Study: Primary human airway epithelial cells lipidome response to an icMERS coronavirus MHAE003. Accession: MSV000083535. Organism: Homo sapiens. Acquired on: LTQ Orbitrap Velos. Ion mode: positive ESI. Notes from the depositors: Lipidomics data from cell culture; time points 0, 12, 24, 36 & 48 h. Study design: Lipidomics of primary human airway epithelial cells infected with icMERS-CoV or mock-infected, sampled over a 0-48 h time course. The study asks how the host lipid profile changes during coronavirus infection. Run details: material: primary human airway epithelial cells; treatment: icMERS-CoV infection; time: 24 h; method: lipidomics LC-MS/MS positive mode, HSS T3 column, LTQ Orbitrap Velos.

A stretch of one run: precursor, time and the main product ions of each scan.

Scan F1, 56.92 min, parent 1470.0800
strong (>30%): 603.774 726.730 744.796
medium (5-30%): 577.720 578.779 579.793 611.812 718.717 719.788 720.832 743.802 750.739 751.787 752.805 770.018 770.884 968.442 992.950
weak (<5%): 585.719 602.842 769.274 969.308

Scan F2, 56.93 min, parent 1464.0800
strong (>30%): 577.687 578.672 603.679 604.722 605.730 718.731 719.694 744.705 745.727 746.767
medium (5-30%): 579.734 720.739
weak (<5%): 1323.507

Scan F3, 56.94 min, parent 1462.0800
strong (>30%): 577.519 603.534
medium (5-30%): 98.012 102.851 190.984 243.954 265.254 360.750 642.877 662.680 674.860 675.091 886.734 1000.651 1159.969 1221.621 1233.589 1269.340 1275.822 1297.998

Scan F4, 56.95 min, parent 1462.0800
strong (>30%): 577.726 603.760 718.808 744.809
medium (5-30%): 743.712
weak (<5%): 717.855

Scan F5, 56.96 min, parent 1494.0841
strong (>30%): 603.765 627.760 726.826 744.719 750.800 760.855 768.732
medium (5-30%): 339.324 390.442 706.891 732.955 733.899 734.809 761.750 774.954 775.919 776.991 786.875 787.937 993.083 1017.237
weak (<5%): 577.841

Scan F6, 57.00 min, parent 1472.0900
strong (>30%): 603.708 604.735 605.726 727.791 744.757 745.753 746.743
medium (5-30%): 390.440 391.419 726.690 728.839 994.099 995.096
weak (<5%): 786.789 993.115

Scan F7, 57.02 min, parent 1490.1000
strong (>30%): 603.714 604.742 605.735 744.839 745.809 746.806
medium (5-30%): 744.193

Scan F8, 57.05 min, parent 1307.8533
strong (>30%): 770.822 786.791 1016.068 1017.099
medium (5-30%): 698.819 743.145 768.146 806.074 812.997 897.070 936.671 995.397 999.089 1028.992 1095.283 1138.667 1176.342 1220.396 1227.355 1250.257 1263.119 1276.080

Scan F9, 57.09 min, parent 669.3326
strong (>30%): 652.376
medium (5-30%): 340.154 650.807
weak (<5%): 340.846

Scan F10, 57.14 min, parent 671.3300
strong (>30%): 654.552
medium (5-30%): 340.239 342.238 652.970 653.779
weak (<5%): 341.366 540.866

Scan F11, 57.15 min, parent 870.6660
strong (>30%): 685.853 812.794
medium (5-30%): 184.191 629.835 684.845 758.892 811.812 852.957
weak (<5%): 518.395 585.436 588.791 603.697 604.741 615.959 683.741 686.867 757.623 772.690 783.752 811.052 853.888

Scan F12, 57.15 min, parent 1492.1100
strong (>30%): 603.773 604.752 605.766 606.753 745.858 746.771 747.773
medium (5-30%): 607.748 732.855 744.878 748.780 760.863 766.807 786.776
weak (<5%): 706.743 759.235 788.211

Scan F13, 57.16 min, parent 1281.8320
strong (>30%): 440.659 496.491 594.647 620.139 721.732 786.745 801.093 1096.637 1112.955 1140.476 1169.206 1263.352 1264.508
medium (5-30%): 328.700 472.103 623.584 858.693 943.158 990.868 1024.794 1065.959 1201.228

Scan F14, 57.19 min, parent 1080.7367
strong (>30%): 576.857 1063.062
medium (5-30%): 594.778 900.895 918.951
weak (<5%): 297.292 738.898

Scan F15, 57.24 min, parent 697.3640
strong (>30%): 641.689 678.898 679.820
medium (5-30%): 440.845 454.419 496.688 523.749 565.858 566.806 573.770 580.893 584.872 599.754 621.846 637.773 639.205 639.855 640.684 653.769 661.696 665.818 680.687

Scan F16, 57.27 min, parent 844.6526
strong (>30%): 184.073
medium (5-30%): 104.107 659.592 844.649
weak (<5%): 95.085 181.121 199.095 309.273 379.826 420.467 528.641 580.473 617.011 816.046 823.598

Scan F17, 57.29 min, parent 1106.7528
strong (>30%): 211.112 215.904 506.361 514.810 546.386 602.913 619.695 620.921 656.584 717.019 723.037 792.291 811.942 887.109 903.229 930.125 944.859 961.204 962.886 1021.046 1075.055 1079.185

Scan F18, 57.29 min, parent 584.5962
strong (>30%): 482.672 496.702 566.820
medium (5-30%): 436.655 450.655 452.756 464.716 466.698 468.673 510.705 524.737 527.598 528.600
weak (<5%): 438.664 454.734 478.748 480.741 522.714 548.780

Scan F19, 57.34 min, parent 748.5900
strong (>30%): 184.162 607.793
medium (5-30%): 184.934 605.775 606.783 705.813
weak (<5%): 604.783

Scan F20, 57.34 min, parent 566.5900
strong (>30%): 548.804 549.716
medium (5-30%): 510.291 531.680
weak (<5%): 547.752

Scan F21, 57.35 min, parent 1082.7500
strong (>30%): 1065.044
medium (5-30%): 576.836 577.766 578.804 596.859 902.994 920.947
weak (<5%): 595.863 739.944 920.133 1063.212 1066.021

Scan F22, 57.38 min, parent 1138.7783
strong (>30%): 291.148 536.593 551.654 552.505 576.914 652.895 815.186 1121.225
medium (5-30%): 309.359 353.432 373.880 453.658 475.184 476.506 800.715 864.904 900.899 925.216 965.111 1039.350 1081.044 1122.278

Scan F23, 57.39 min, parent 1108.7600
strong (>30%): 498.460 506.424 532.275 752.781 1049.462 1076.807 1091.159 1092.226
medium (5-30%): 309.747 447.944 535.706 604.736 619.122 620.811 778.024 782.946 810.755 856.135 985.242 1073.991 1079.310 1106.962

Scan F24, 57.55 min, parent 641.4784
strong (>30%): 585.587 622.841 623.775
medium (5-30%): 265.316 267.322 283.340 339.839 359.401 510.607 567.515 583.749 584.677 604.912 605.889 624.559
weak (<5%): 321.374 353.168 375.258 524.747 529.440 571.847 606.763

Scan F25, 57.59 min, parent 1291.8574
strong (>30%): 439.017 602.727 630.949 720.796 729.721 764.904 771.768 802.056 1000.771 1001.373 1091.000
medium (5-30%): 472.206 658.961 675.875 678.157 683.644 684.584 736.798 899.566 963.573 978.579 1187.575

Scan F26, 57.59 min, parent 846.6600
strong (>30%): 184.119 661.802
medium (5-30%): 659.804 660.904 828.905
weak (<5%): 787.834

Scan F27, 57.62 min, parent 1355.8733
strong (>30%): 786.853 787.858 788.856
medium (5-30%): 666.972 769.769 770.768 771.893
weak (<5%): 568.839 815.415 1065.129 1153.234 1323.482

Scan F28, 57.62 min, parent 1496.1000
strong (>30%): 184.073
medium (5-30%): 127.850 185.076 629.552 1161.739 1269.749 1298.496 1445.352
weak (<5%): 111.883 140.941 155.859 161.021 177.818 267.908 334.858 394.808 738.115 751.277 816.368 1245.754 1337.161 1457.702

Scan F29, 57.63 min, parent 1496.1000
strong (>30%): 603.736 629.780 726.732 744.773 752.723 770.804
medium (5-30%): 363.366 364.448 628.788 734.845 768.920 769.959 993.138
weak (<5%): 585.847 630.894 727.802 735.790 761.011 762.099 775.940 776.979

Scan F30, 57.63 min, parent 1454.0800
strong (>30%): 364.376 726.742 727.757 728.764
medium (5-30%): 363.411 365.383 390.339 586.803 709.718 718.880 719.719 720.851 732.933 734.865 735.813 786.856 950.230 951.083
weak (<5%): 587.637 812.822 949.126

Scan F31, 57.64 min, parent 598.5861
strong (>30%): 542.601 580.740
medium (5-30%): 248.309 467.727 482.670 540.802 541.608 581.716
weak (<5%): 468.697 485.653 486.532 500.730 510.810 514.755 524.778 535.826 543.360 553.993 562.852 563.904 566.787 568.777

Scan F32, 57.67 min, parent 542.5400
strong (>30%): 524.531
medium (5-30%): 256.263 257.267 266.284 267.288 268.291 284.295 285.298 286.301 303.309 506.520
weak (<5%): 258.270 523.525

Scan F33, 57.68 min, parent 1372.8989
strong (>30%): 786.968 787.972 788.934
medium (5-30%): 574.718 762.016 790.014 813.030 1076.557 1233.770 1327.420 1354.722
weak (<5%): 415.448 526.866 587.208 647.030 804.951 847.231 1005.966 1156.580 1318.534 1328.536

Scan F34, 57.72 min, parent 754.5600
strong (>30%): 390.432 391.416 392.409 736.796
medium (5-30%): 363.428 364.408 365.418
weak (<5%): 695.824 735.868

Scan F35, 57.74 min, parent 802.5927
strong (>30%): 184.117 453.454 499.430 661.794 741.777 744.771 784.797
medium (5-30%): 185.145 271.341 439.527 471.514 501.563 587.734 603.773 605.774 617.794 743.891 759.741 785.868
weak (<5%): 186.183 661.169 742.980

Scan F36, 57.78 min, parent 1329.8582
strong (>30%): 744.873 745.841 761.940
medium (5-30%): 585.920 746.816 760.905 774.916 1039.118
weak (<5%): 584.975 747.746 762.889 1127.193

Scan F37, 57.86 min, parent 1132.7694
strong (>30%): 628.916 645.909 646.834 971.083 1114.867 1115.506
medium (5-30%): 436.729 486.312 502.358 532.623 624.607 628.265 752.446 768.902 808.921 911.109 992.351 1021.167 1058.232 1059.058 1073.228 1075.915

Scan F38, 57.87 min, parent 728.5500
strong (>30%): 364.442 365.430 587.770
medium (5-30%): 366.423 388.422 389.445 390.430 391.441 392.472 709.768 710.783
weak (<5%): 338.414 586.791 588.424

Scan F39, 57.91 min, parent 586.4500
strong (>30%): 530.592 567.805
medium (5-30%): 441.662 474.521 525.757 529.616 568.778
weak (<5%): 455.657 497.774 539.775

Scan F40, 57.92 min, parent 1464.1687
strong (>30%): 720.844 721.829 744.777 745.809
medium (5-30%): 722.801 734.831 735.845 746.808 758.820 759.814 760.887 904.920 927.934 928.898 1406.479
weak (<5%): 720.001 903.901 929.922

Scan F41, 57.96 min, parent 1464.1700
strong (>30%): 720.816 744.793
medium (5-30%): 718.853 719.924 734.831 745.817 758.846 903.997 927.867 1405.550
weak (<5%): 746.790

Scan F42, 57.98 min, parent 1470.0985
strong (>30%): 603.699 604.713 726.799 727.756 744.688 745.771
medium (5-30%): 363.440 364.344 365.378 630.779 770.803 967.075 968.166
weak (<5%): 577.903 578.724 586.777 605.401 629.818 718.857 722.868 743.440 771.821

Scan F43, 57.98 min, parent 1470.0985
strong (>30%): 603.728 726.728 744.706
medium (5-30%): 363.415 364.445 629.717 721.815 722.948 748.813 770.784 967.014
weak (<5%): 720.797 723.865 746.924 747.856 749.841

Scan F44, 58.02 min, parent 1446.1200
strong (>30%): 629.786 770.839
medium (5-30%): 628.833 630.584 676.747 720.915 744.848 769.899 993.213
weak (<5%): 577.717 578.760 579.848 603.896 604.861 627.909 718.693 745.845 768.753

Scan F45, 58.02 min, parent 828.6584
strong (>30%): 643.845 770.811 810.948
medium (5-30%): 184.138 629.773 687.874 707.804 716.912 769.927 810.228 811.927
weak (<5%): 587.708 741.242 741.849 768.032 784.920

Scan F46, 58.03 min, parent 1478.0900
strong (>30%): 718.771 720.928 726.783 727.776 734.786 735.798 744.821 745.839 746.897 752.769 753.778 758.844 760.785
medium (5-30%): 364.396 719.852 721.858 732.786 733.822 747.942 759.886 761.830 976.075

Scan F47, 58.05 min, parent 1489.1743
strong (>30%): 744.783 745.805 746.806
medium (5-30%): 720.806 758.825 759.824 760.885 770.882 928.024
weak (<5%): 928.950 929.923 1430.390 1431.444

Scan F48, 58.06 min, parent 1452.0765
strong (>30%): 726.781 949.146
medium (5-30%): 364.429 585.796 708.794
weak (<5%): 720.922 725.641

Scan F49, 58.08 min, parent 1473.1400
strong (>30%): 603.846 604.844 605.839 727.741 728.955 744.844 745.948 746.797 747.869
medium (5-30%): 587.988 606.755 629.749 630.896 726.943 729.995 770.973 771.948 968.295 969.242 970.111 1376.589 1437.461

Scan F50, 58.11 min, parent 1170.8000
strong (>30%): 585.606 658.682 683.763 726.868 745.877 777.807 798.861 801.045 946.056 953.418 985.224 994.841 1008.209 1009.091 1048.203 1112.394 1126.898 1136.210 1152.945
medium (5-30%): 390.349 827.939 844.591

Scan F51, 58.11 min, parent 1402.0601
strong (>30%): 364.335 676.629 726.670
medium (5-30%): 363.409 535.621 585.713 898.904 949.117
weak (<5%): 658.703 708.753 746.868

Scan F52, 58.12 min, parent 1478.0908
strong (>30%): 726.829 752.850
medium (5-30%): 363.431 364.426 390.472 611.724 718.832 720.849 732.760 733.583 734.762 744.804 745.815 746.935 751.970 758.860 760.805 948.938 975.057
weak (<5%): 591.786 753.656

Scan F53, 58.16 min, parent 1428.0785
strong (>30%): 364.407 702.758 726.730
medium (5-30%): 390.419 561.790 585.784 684.828 708.616 752.826 925.096 949.118 975.096
weak (<5%): 365.160 676.756

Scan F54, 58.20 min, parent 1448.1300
strong (>30%): 603.750 604.838 605.854 629.757 630.770 631.770 744.954 745.901 746.889 771.830
medium (5-30%): 702.801 703.893 720.884 759.994 770.862 772.829 812.943 838.950 929.073 968.407 969.158 994.298

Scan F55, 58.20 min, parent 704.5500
strong (>30%): 184.073 313.273 314.277 339.290 340.293 341.296
medium (5-30%): 315.280 364.261 365.265 366.267 391.279
weak (<5%): 390.278 392.285 686.534

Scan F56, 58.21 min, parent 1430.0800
strong (>30%): 364.386 365.414 702.797 703.849 704.837 726.801 727.759 728.806
medium (5-30%): 391.452 561.696 562.783 585.688 586.786 709.012 709.835 752.968 753.791 924.937 926.059 927.114 950.091 951.014

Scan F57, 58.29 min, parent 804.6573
strong (>30%): 619.861 663.784
medium (5-30%): 184.083 455.476 500.550 501.539 605.829 664.875 743.589 744.881 745.794 746.861 761.955 786.948
weak (<5%): 184.997 471.530 703.930 795.877

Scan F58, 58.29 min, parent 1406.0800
strong (>30%): 702.812 703.757 704.831
medium (5-30%): 340.359 364.436 365.422 390.457 561.684 562.792 563.829 925.201 926.084 927.156 952.112
weak (<5%): 391.429 686.828 838.947

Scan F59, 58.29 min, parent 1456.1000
strong (>30%): 703.759 752.784 753.799 754.776
medium (5-30%): 340.400 364.439 365.428 390.440 391.460 392.417 562.693 611.724 612.854 613.818 702.783 704.807 735.911 951.015 952.223 953.190 976.166 977.216

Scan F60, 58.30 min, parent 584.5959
strong (>30%): 529.577 566.792 567.769
medium (5-30%): 394.704 440.700 441.684 468.675 482.682 496.699 510.730 511.825 524.869 530.527 538.834 539.789 550.869
weak (<5%): 455.687 493.746 497.689 525.760 568.609

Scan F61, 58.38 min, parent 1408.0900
strong (>30%): 703.787 704.827 705.752
medium (5-30%): 341.331 364.448 365.451 562.782 563.809 564.763 686.803 702.796 706.795 840.051 840.817 926.210 927.090 928.136 929.174
weak (<5%): 543.754 684.963 770.935 838.890

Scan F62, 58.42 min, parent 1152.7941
strong (>30%): 666.967 828.993 991.202 1093.400
medium (5-30%): 309.842 366.116 569.951 598.904 605.783 668.462 758.229 763.203 792.984 794.008 826.974 843.013 946.846 989.521 1008.486 1085.539 1097.742 1135.818

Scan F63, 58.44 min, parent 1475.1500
strong (>30%): 629.748 630.781 631.770 632.845 771.070 771.936 772.813 773.869
medium (5-30%): 340.388 364.445 365.444 702.861 703.837 704.835 705.844 744.868 746.882 955.003 994.215 996.087 1011.240 1019.217
